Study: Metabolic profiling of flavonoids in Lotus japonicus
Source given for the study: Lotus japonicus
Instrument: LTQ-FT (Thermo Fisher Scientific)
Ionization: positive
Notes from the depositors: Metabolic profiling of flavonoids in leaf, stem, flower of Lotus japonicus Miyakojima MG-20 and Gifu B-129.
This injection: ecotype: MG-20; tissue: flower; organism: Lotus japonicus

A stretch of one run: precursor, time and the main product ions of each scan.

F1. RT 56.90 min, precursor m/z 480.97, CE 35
```
440.00 1000
439.24 251
441.01 187
457.56 146
456.79 77
438.03 67
458.63 23
455.30 12
```

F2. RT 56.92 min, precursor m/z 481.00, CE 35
```
439.95 1000
438.03 495
440.93 162
457.62 118
438.98 114
455.71 56
456.83 51
455.08 29
458.62 15
```

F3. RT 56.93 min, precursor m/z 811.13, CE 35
```
736.70 1000
680.05 357
722.68 89
788.60 89
787.85 69
793.08 56
438.00 50
681.18 49
666.49 48
737.94 46
793.89 39
665.82 37
727.69 35
308.20 32
801.74 31
456.35 17
671.23 16
728.48 16
538.32 14
723.48 12
343.97 11
455.42 10
556.35 10
```

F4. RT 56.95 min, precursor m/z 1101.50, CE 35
```
665.33 1000
1043.39 339
1083.56 240
647.31 222
666.38 195
485.26 134
892.37 115
486.26 105
607.32 103
1084.53 89
891.55 57
648.31 54
1044.48 52
339.34 48
834.30 48
504.23 46
536.04 43
632.34 43
859.33 38
745.37 35
514.28 31
598.37 27
391.25 23
988.40 23
970.43 20
874.31 19
357.35 18
372.29 17
```

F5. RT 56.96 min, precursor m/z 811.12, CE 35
```
736.59 1000
680.11 441
737.50 183
722.64 134
788.57 115
666.04 106
787.84 79
681.12 75
793.19 66
438.05 44
802.07 37
728.05 36
794.14 35
667.04 31
723.65 28
456.11 26
308.23 20
727.25 18
738.37 18
555.26 16
801.44 15
439.13 15
780.47 13
764.06 12
671.10 11
538.42 11
729.13 10
```

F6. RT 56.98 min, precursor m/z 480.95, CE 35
```
440.02 1000
441.07 168
439.17 166
457.67 164
438.05 82
456.82 52
458.77 21
455.29 18
456.00 16
```

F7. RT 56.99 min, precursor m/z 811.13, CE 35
```
736.56 1000
679.77 280
737.45 279
680.55 270
787.87 130
722.57 128
666.12 127
788.50 103
801.77 75
438.07 69
727.87 48
793.73 47
793.02 45
308.34 33
789.17 30
723.47 30
681.45 29
794.69 29
738.44 21
728.86 21
456.25 21
555.29 19
421.21 16
667.12 16
538.46 16
802.64 15
779.72 14
626.33 14
```

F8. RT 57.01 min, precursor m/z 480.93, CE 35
```
440.04 1000
438.06 625
439.25 135
457.64 101
441.00 95
455.60 89
456.95 52
458.62 12
```
